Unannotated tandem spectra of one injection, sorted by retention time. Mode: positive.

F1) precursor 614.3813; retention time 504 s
126.0547 <112>  138.0547 <976>  139.0577 <77>  144.0671 <71>  168.0652 <553>  186.0762 <342>  204.0868 <435>  252.2665 <80>  264.2680 <999>  265.2722 <202>  282.2784 <83>  366.1387 <246>  367.1392 <68>  490.4982 <77>  502.4973 <238>  503.5012 <93>  520.5079 <599>  521.5112 <250>

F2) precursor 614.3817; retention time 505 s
126.0552 <83>  138.0546 <977>  139.0585 <104>  144.0656 <109>  168.0653 <559>  186.0751 <351>  204.0867 <558>  252.2673 <70>  264.2681 <999>  265.2729 <157>  282.2789 <87>  366.1393 <280>  502.4970 <250>  503.4995 <64>  504.5099 <80>  520.5077 <632>  521.5098 <226>  522.5150 <60>

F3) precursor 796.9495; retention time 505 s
126.0589 <39>  138.0537 <41>  168.0678 <64>  184.0731 <999>  185.0782 <40>  186.0766 <82>  204.0876 <321>  264.2683 <106>  366.1371 <699>  367.1455 <126>  368.1396 <86>  502.5015 <54>  520.5066 <157>  521.5071 <119>  633.8621 <58>  731.2725 <58>  793.5895 <128>  794.5994 <393>

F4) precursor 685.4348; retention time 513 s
98.9826 <35>  110.0737 <32>  138.0577 <93>  144.0659 <43>  168.0627 <66>  184.0724 <999>  204.0814 <46>  264.2680 <70>  265.2637 <30>  509.2869 <30>  520.5056 <44>  685.4356 <619>

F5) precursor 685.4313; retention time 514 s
107.0850 <40>  109.1013 <47>  138.0553 <131>  168.0681 <107>  174.1368 <39>  184.0732 <999>  204.0870 <60>  245.0747 <40>  264.2695 <164>  282.1630 <47>  282.2853 <51>  323.2594 <40>  490.4898 <56>  497.4234 <37>  502.5060 <70>  520.5048 <116>  554.2761 <40>  685.4311 <725>

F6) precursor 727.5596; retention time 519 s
146.9812 <82>  149.1346 <49>  184.0718 <999>  185.0737 <60>  337.2719 <138>  339.2822 <48>  363.2883 <49>  364.2552 <65>  542.4908 <107>  585.5146 <51>  586.5168 <55>  587.5432 <47>  666.4816 <73>  668.5037 <84>  669.4830 <52>  685.4378 <55>  725.5720 <62>  727.5673 <60>

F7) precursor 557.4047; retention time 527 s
184.0765 <56>  201.1056 <64>  285.1332 <52>  286.3129 <60>  289.1194 <58>  296.1150 <58>  311.2924 <71>  313.3012 <47>  354.3324 <64>  373.2808 <52>  399.3220 <70>  478.3443 <62>  507.3583 <48>  514.3365 <56>  527.3647 <48>  539.4013 <50>  555.6887 <53>  557.4044 <999>

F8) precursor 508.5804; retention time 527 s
264.2680 <75>  278.1246 <50>  284.3206 <51>  285.0775 <68>  323.1355 <91>  336.3620 <120>  378.0920 <50>  414.9098 <55>  505.3218 <51>  508.5784 <999>

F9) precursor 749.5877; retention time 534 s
146.9821 <49>  184.0730 <999>  185.0755 <104>  203.1815 <48>  361.2741 <383>  362.2756 <51>  389.3040 <42>  392.2878 <86>  605.5504 <233>  606.5520 <139>  607.5571 <41>  611.5378 <48>  747.6021 <41>

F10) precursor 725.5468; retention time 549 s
184.0743 <999>  201.1597 <118>  279.2715 <144>  337.2734 <279>  339.2893 <191>  361.2751 <374>  362.2805 <192>  363.2951 <205>  364.2546 <155>  523.4734 <133>  542.4906 <478>  543.4970 <392>  544.5076 <110>  585.5515 <113>  666.4836 <364>  667.4921 <222>  668.5011 <109>  669.4407 <210>

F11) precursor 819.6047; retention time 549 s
146.9842 <44>  184.0737 <999>  185.0772 <66>  759.5247 <202>  760.5282 <103>  761.5444 <35>  819.5995 <85>

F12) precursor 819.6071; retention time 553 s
146.9805 <60>  184.0731 <999>  185.0755 <79>  635.5308 <32>  759.5212 <69>  760.5490 <50>  819.6108 <49>

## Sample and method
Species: Homo sapiens
Mass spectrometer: maXis
Method: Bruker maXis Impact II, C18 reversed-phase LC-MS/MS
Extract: ethyl acetate and methanol
Clinical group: cystic fibrosis
Material: sputum
Dataset: Longitudinal CF Sputum Samples
Tags: Cystic Fibrosis
